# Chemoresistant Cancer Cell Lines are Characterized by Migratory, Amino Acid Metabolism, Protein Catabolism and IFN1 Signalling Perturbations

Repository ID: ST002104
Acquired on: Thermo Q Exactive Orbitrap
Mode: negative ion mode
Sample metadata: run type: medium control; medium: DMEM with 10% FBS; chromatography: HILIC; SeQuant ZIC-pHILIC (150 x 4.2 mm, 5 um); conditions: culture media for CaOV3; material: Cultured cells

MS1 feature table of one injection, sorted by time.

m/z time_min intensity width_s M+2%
289.947 3.90 6.9e5 7 -
394.695 3.93 9.6e5 21 -
98.967 3.93 6.3e5 31 -
557.328 3.96 2.2e6 41 -
721.561 3.96 1.4e6 16 -
283.221 3.96 1.1e6 12 -
376.314 3.96 4.6e5 11 -
787.304 3.97 1.1e6 11 -
305.096 3.97 8.6e5 5 -
657.439 3.97 8.0e5 13 -
315.731 3.97 6.6e5 26 -
820.570 3.97 6.1e5 34 -
713.576 3.97 5.9e5 5 -
199.134 3.99 6.0e5 26 -
395.245 3.99 5.8e5 11 -
667.533 4.00 9.6e5 14 -
427.260 4.00 7.1e5 5 -
789.305 4.00 6.4e5 5 -
749.592 4.02 2.2e6 14 -
448.306 4.02 1.9e6 23 -
453.206 4.02 1.4e6 14 -
437.234 4.02 1.0e6 29 -
163.076 4.02 9.8e5 7 -
845.498 4.02 8.3e5 10 -
349.086 4.02 6.2e5 8 -
475.268 4.02 6.0e5 8 -
337.330 4.02 5.6e5 22 -
783.576 4.03 1.4e6 14 -
255.188 4.03 1.1e6 11 -
283.212 4.03 9.9e5 11 -
724.597 4.03 7.9e5 24 -
351.032 4.03 6.4e5 11 -
694.565 4.03 6.3e5 23 -
255.284 4.05 1.2e6 7 -
243.179 4.07 1.0e6 10 -
427.168 4.07 5.7e5 24 -
228.829 4.07 4.5e5 6 -
696.566 4.08 9.5e5 17 -
283.306 4.08 9.1e5 14 -
489.183 4.08 8.6e5 12 -
716.612 4.08 5.4e5 5 -
308.114 4.08 5.2e5 12 -
139.007 4.08 5.1e5 24 -
420.296 4.11 1.7e6 27 -
723.594 4.11 1.4e6 26 -
187.097 4.11 4.0e5 6 -
155.107 4.11 3.4e5 5 -
457.196 4.13 6.4e5 22 -
579.528 4.14 6.0e5 22 -
311.736 4.14 4.0e5 7 -
490.595 4.16 2.1e6 24 -
496.589 4.16 7.2e5 23 -
785.425 4.16 6.9e5 21 -
313.733 4.16 6.4e5 16 -
333.112 4.16 5.8e5 17 -
431.336 4.16 5.6e5 8 -
224.801 4.16 5.0e5 18 -
203.824 4.16 4.6e5 14 -
310.714 4.16 3.3e5 10 -
677.495 4.17 8.4e5 31 -
514.284 4.17 7.2e5 18 -
415.021 4.19 8.0e5 17 -
218.828 4.19 6.1e5 33 -
392.264 4.19 5.8e5 12 -
205.822 4.19 4.8e5 22 -
210.863 4.19 3.5e5 5 -
190.050 4.20 2.7e6 8 -
114.936 4.20 1.3e6 19 -
458.008 4.20 5.3e5 9 -
390.699 4.20 4.6e5 11 -
176.071 4.20 4.5e5 14 -
585.521 4.20 4.0e5 8 -
729.111 4.22 7.2e5 10 -
222.077 4.23 9.7e5 8 -
171.102 4.23 8.9e5 25 -
159.102 4.23 5.0e5 6 -
257.205 4.25 9.5e5 12 -
583.524 4.25 6.8e5 22 -
301.794 4.25 5.1e5 26 -
404.663 4.25 3.9e5 20 -
419.321 4.25 3.9e5 7 -
740.496 4.26 8.7e5 31 -
359.306 4.26 5.6e5 12 -
405.264 4.26 3.7e5 14 -
228.160 4.28 9.7e5 9 -
393.275 4.28 8.0e5 14 -
283.221 4.28 5.4e5 10 -
558.331 4.28 5.2e5 10 -
325.185 4.28 4.1e5 12 -
200.173 4.28 4.1e5 19 -
281.059 4.29 5.9e5 7 -
716.612 4.29 4.1e5 6 -
431.134 4.29 3.8e5 10 -
570.340 4.29 3.5e5 13 -
215.836 4.29 3.5e5 6 -
447.128 4.31 7.6e5 19 -
581.526 4.31 6.5e5 24 -
678.499 4.31 4.2e5 18 -
821.571 4.31 3.9e5 12 -
128.035 4.31 3.8e5 19 -
238.756 4.32 1.9e6 42 -
188.092 4.32 1.6e6 7 -
248.079 4.32 7.9e5 17 -
141.092 4.32 5.5e5 13 -
178.866 4.32 5.0e5 13 -
483.628 4.32 3.3e5 5 -
161.884 4.34 2.1e6 33 -
98.934 4.34 1.7e6 45 -
763.559 4.34 7.5e5 41 -
337.086 4.35 6.6e5 12 -
654.490 4.35 5.6e5 24 -
163.882 4.35 5.0e5 22 -
419.158 4.35 3.4e5 7 -
255.269 4.37 3.9e5 11 -
255.204 4.38 8.5e5 7 -
409.201 4.38 4.8e5 14 -
656.489 4.38 3.6e5 17 -
494.592 4.40 1.8e6 26 -
515.326 4.40 1.6e6 15 -
435.251 4.40 3.8e5 6 -
231.123 4.40 2.6e5 7 -
639.343 4.41 4.7e5 14 -
123.897 4.41 3.3e5 33 -
652.492 4.43 6.8e5 33 -
299.796 4.43 4.7e5 18 -
384.205 4.43 4.5e5 6 -
390.699 4.43 4.3e5 6 -
333.112 4.43 3.4e5 13 -
392.723 4.43 2.6e5 5 -
563.559 4.44 1.7e6 25 -
203.869 4.44 6.7e5 24 -
154.087 4.44 4.2e5 8 -
165.055 4.44 3.4e5 10 -
476.625 4.46 2.6e6 26 -
303.765 4.46 2.6e6 29 -
407.279 4.46 1.9e6 5 -
301.767 4.46 1.8e6 25 -
470.631 4.46 1.5e6 36 -
561.561 4.46 1.4e6 27 -
565.558 4.46 1.4e6 27 -
237.124 4.46 9.0e5 15 -
478.623 4.46 8.6e5 37 -
559.564 4.46 6.1e5 20 -
205.867 4.46 5.7e5 23 -
567.556 4.46 5.4e5 29 -
650.494 4.46 4.5e5 18 -
585.202 4.46 3.5e5 13 -
182.046 4.47 1.8e6 6 -
464.300 4.47 1.6e6 6 -
189.113 4.47 1.0e6 5 -
427.216 4.47 8.8e5 4 -
488.598 4.47 7.7e5 35 -
279.944 4.47 7.5e5 5 -
207.012 4.47 6.0e5 10 -
281.941 4.47 4.9e5 6 -
315.181 4.47 4.6e5 4 -
587.200 4.47 4.5e5 19 -
402.666 4.47 3.9e5 5 -
241.071 4.47 3.9e5 6 -
255.277 4.47 3.7e5 5 -
372.780 4.49 1.9e6 5 -
301.814 4.49 1.7e6 3 -
370.782 4.49 1.6e6 5 -
157.087 4.49 1.5e6 5 -
149.060 4.49 1.4e6 4 -
372.156 4.49 1.4e6 6 -
255.113 4.49 1.4e6 4 -
390.746 4.49 1.3e6 3 -
190.051 4.49 1.2e6 4 -
272.140 4.49 1.1e6 5 -
231.589 4.49 1.0e6 5 -
464.185 4.49 1.0e6 4 -
383.190 4.49 9.9e5 4 -
218.045 4.49 9.0e5 5 -
185.082 4.49 9.0e5 5 -
299.816 4.49 8.7e5 4 -
173.118 4.49 8.3e5 5 -
206.048 4.49 7.2e5 4 -
225.544 4.49 6.9e5 4 -
187.097 4.49 6.4e5 5 -
461.713 4.49 5.6e5 4 -
213.076 4.49 5.3e5 5 -
255.630 4.49 5.3e5 5 -
300.181 4.49 4.8e5 4 -
463.712 4.49 4.4e5 4 -
127.076 4.49 3.9e5 16 -
199.061 4.49 3.1e5 15 -
227.092 4.49 3.0e5 6 -
273.170 4.49 2.7e5 5 -
123.898 4.49 2.6e5 15 -
211.058 4.50 2.4e6 3 -
423.122 4.50 2.0e6 3 -
142.051 4.50 1.8e6 4 -
202.108 4.50 1.4e6 4 -
171.066 4.50 1.2e6 5 -
135.045 4.50 1.2e6 5 -
295.139 4.50 1.1e6 3 -
526.187 4.50 1.1e6 5 -
143.071 4.50 6.9e5 5 -
184.098 4.50 6.2e5 4 -
245.139 4.50 5.0e5 4 -
159.066 4.50 4.3e5 5 -
169.087 4.50 4.2e5 10 -
199.097 4.50 3.8e5 5 -
170.082 4.50 3.5e5 5 -
131.071 4.50 3.2e5 5 -
388.696 4.50 2.6e5 16 -
158.082 4.52 1.7e6 8 -
291.962 4.53 1.0e6 5 -
289.964 4.53 1.0e6 8 -
299.113 4.53 3.8e5 7 -
328.151 4.55 7.0e5 7 -
288.156 4.55 5.4e5 11 -
169.098 4.56 5.4e5 27 -
157.050 4.56 4.1e5 37 -
173.045 4.58 3.7e5 11 -
434.553 4.58 3.2e5 44 -
330.662 4.59 2.3e6 40 -
433.139 4.59 2.0e6 21 47
469.116 4.59 3.0e5 24 -
146.054 4.61 5.5e5 21 -
251.114 4.61 2.7e5 7 -
100.985 4.64 6.7e5 25 -
119.907 4.64 2.7e5 56 -
479.195 4.67 2.2e6 14 -
334.657 4.68 1.7e6 38 -
209.045 4.68 2.6e5 11 -
239.094 4.70 3.7e5 13 -
167.057 4.70 3.5e5 27 -
290.012 4.71 3.1e5 46 -
101.060 4.73 4.2e5 31 -
185.105 4.75 2.5e6 25 -
848.598 4.75 2.6e5 35 -
277.947 4.76 3.3e5 11 -
676.391 4.76 3.3e5 24 -
98.933 4.78 2.0e6 5 -
613.388 4.78 1.5e6 20 -
351.101 4.78 1.4e6 14 -
335.087 4.78 2.8e5 11 -
178.051 4.79 2.8e6 15 -
466.183 4.79 2.7e5 21 -
311.295 4.79 2.7e5 4 -
430.558 4.82 6.3e5 37 -
534.448 4.82 5.5e5 32 -
185.607 4.82 5.5e5 23 -
275.949 4.82 5.0e5 14 -
536.446 4.82 3.3e5 20 -
161.884 4.84 1.6e6 56 -
218.793 4.84 1.5e6 54 -
465.180 4.84 1.0e6 16 -
428.560 4.84 4.6e5 27 -
408.122 4.84 3.3e5 10 -
321.696 4.85 9.0e5 57 -
239.076 4.85 4.1e5 17 -
332.659 4.87 2.5e6 41 -
675.388 4.87 8.6e5 17 -
307.726 4.87 4.6e5 39 -
479.160 4.87 4.0e5 20 -
143.035 4.87 4.0e5 53 -
325.691 4.87 3.9e5 15 -
224.801 4.87 3.7e5 29 -
232.086 4.87 2.7e5 12 -
530.453 4.88 1.3e6 36 -
532.451 4.88 1.0e6 35 -
328.664 4.88 8.8e5 38 -
526.458 4.88 7.5e5 18 -
336.654 4.88 6.3e5 46 -
319.698 4.88 4.5e5 44 -
410.628 4.88 3.5e5 37 -
203.819 4.88 2.8e5 17 -
314.694 4.90 8.5e5 41 -
172.061 4.91 7.9e5 11 -
218.563 4.94 7.6e5 12 -
194.834 4.96 9.6e5 37 -
89.024 4.96 9.2e5 116 -
186.905 4.96 2.9e5 40 -
159.886 4.97 2.2e6 56 -
528.456 4.97 1.3e6 30 -
301.732 4.97 7.4e5 65 -
438.133 4.97 6.9e5 16 -
198.829 4.97 5.0e5 27 -
432.555 4.97 4.8e5 37 -
203.814 4.97 4.8e5 18 -
205.806 4.97 3.1e5 16 -
296.728 4.97 2.8e5 33 -
259.782 4.99 8.3e5 47 -
312.696 5.00 1.1e6 34 -
141.920 5.00 6.4e5 37 -
310.698 5.00 5.0e5 29 -
316.691 5.05 5.8e5 25 -
168.050 5.05 2.7e5 96 -
117.910 5.05 2.7e5 35 -
196.832 5.06 1.2e6 39 -
100.985 5.06 6.7e5 45 -
261.780 5.06 4.7e5 36 -
98.934 5.08 2.5e6 33 -
189.864 5.08 1.2e6 77 -
303.730 5.08 1.1e6 45 -
297.766 5.08 8.8e5 59 -
293.770 5.08 8.3e5 86 -
176.867 5.08 8.0e5 65 -
392.663 5.08 4.6e5 52 -
294.730 5.08 4.3e5 47 -
292.733 5.08 3.0e5 34 -
136.928 5.08 2.7e5 75 -
257.785 5.12 6.0e5 46 -
295.768 5.15 1.3e6 92 -
144.975 5.15 4.1e5 75 -
372.780 5.17 1.9e6 62 -
205.816 5.17 4.2e5 45 -
143.918 5.17 3.0e5 35 -
205.806 5.17 3.0e5 17 -
370.782 5.19 1.4e6 63 -
323.693 5.19 9.6e5 58 -
213.963 5.20 1.1e6 63 -
305.728 5.20 9.7e5 43 -
285.846 5.20 6.9e5 48 -
414.624 5.20 3.0e5 30 -
283.848 5.22 2.5e6 67 -
384.700 5.22 7.2e5 105 -
172.991 5.22 4.9e5 44 -
203.854 5.22 4.3e5 77 -
303.811 5.22 3.8e5 14 -
396.658 5.22 3.3e5 45 -
412.626 5.22 3.3e5 16 -
392.745 5.23 2.8e5 46 -
481.595 5.23 2.7e5 14 -
300.758 5.25 9.4e5 95 -
112.971 5.28 3.8e5 10 -
374.779 5.29 9.2e5 58 -
463.711 5.29 3.7e5 40 -
112.998 5.29 3.1e5 39 -
294.819 5.29 2.6e5 12 -
394.660 5.31 5.0e5 33 -
275.949 5.31 2.7e5 34 -
848.598 5.31 2.7e5 35 -
174.986 5.32 1.5e6 70 -
299.763 5.32 2.7e5 31 -
122.898 5.34 7.8e5 71 -
248.079 5.34 2.7e5 12 -
205.868 5.35 4.0e5 8 -
203.814 5.35 3.6e5 7 -
94.980 5.41 1.3e6 141 -
389.691 5.43 1.4e6 96 -
201.918 5.43 3.5e5 47 -
205.799 5.43 3.3e5 15 -
459.715 5.43 3.0e5 54 -
237.124 5.43 2.6e5 29 -
114.989 5.49 2.7e5 43 -
179.054 5.50 2.8e5 53 -
301.814 5.52 7.1e5 63 -
461.713 5.52 5.0e5 45 -
386.796 5.52 4.5e5 36 -
294.799 5.52 3.5e5 18 -
112.993 5.52 2.9e5 41 -
116.071 5.61 5.3e5 53 -
390.698 5.65 2.5e5 13 -
365.731 5.68 6.6e5 93 -
295.865 5.70 1.1e6 35 -
405.009 5.70 2.7e5 18 -
413.023 5.72 1.2e6 50 -
158.082 5.72 4.1e5 7 -
135.045 5.72 3.9e5 9 -
407.007 5.72 3.2e5 19 -
613.388 5.72 2.7e5 19 -
192.066 5.73 1.6e6 9 -
297.863 5.73 1.2e6 28 -
384.798 5.73 3.7e5 41 -
175.047 5.75 5.4e5 20 -
324.036 5.75 4.6e5 38 -
703.210 5.75 4.4e5 9 -
101.060 5.75 4.0e5 34 -
369.033 5.75 3.9e5 28 -
299.862 5.75 3.2e5 32 -
273.124 5.75 2.7e5 11 -
229.133 5.76 1.9e6 41 -
415.021 5.78 5.8e5 41 -
373.083 5.78 5.1e5 41 -
353.096 5.79 2.7e5 36 -
414.026 5.81 2.8e5 45 -
388.695 5.82 3.3e5 76 -
382.701 5.84 3.9e5 95 -
167.057 5.84 2.6e5 52 -
326.034 5.91 2.7e5 27 -
173.869 5.97 3.2e5 59 -
199.884 5.99 2.6e6 81 -
98.934 6.00 2.0e6 103 -
261.780 6.00 4.8e5 34 -
188.986 6.03 4.7e5 36 -
381.744 6.05 4.3e5 65 -
310.698 6.06 3.6e5 26 -
306.828 6.09 6.0e5 59 -
288.816 6.11 1.6e6 84 -
292.812 6.11 8.9e5 68 -
198.829 6.11 2.8e5 29 -
290.814 6.12 2.0e6 73 -
89.941 6.12 5.4e5 18 -
215.897 6.14 2.4e6 64 -
259.782 6.15 8.3e5 41 -
363.733 6.15 4.3e5 48 -
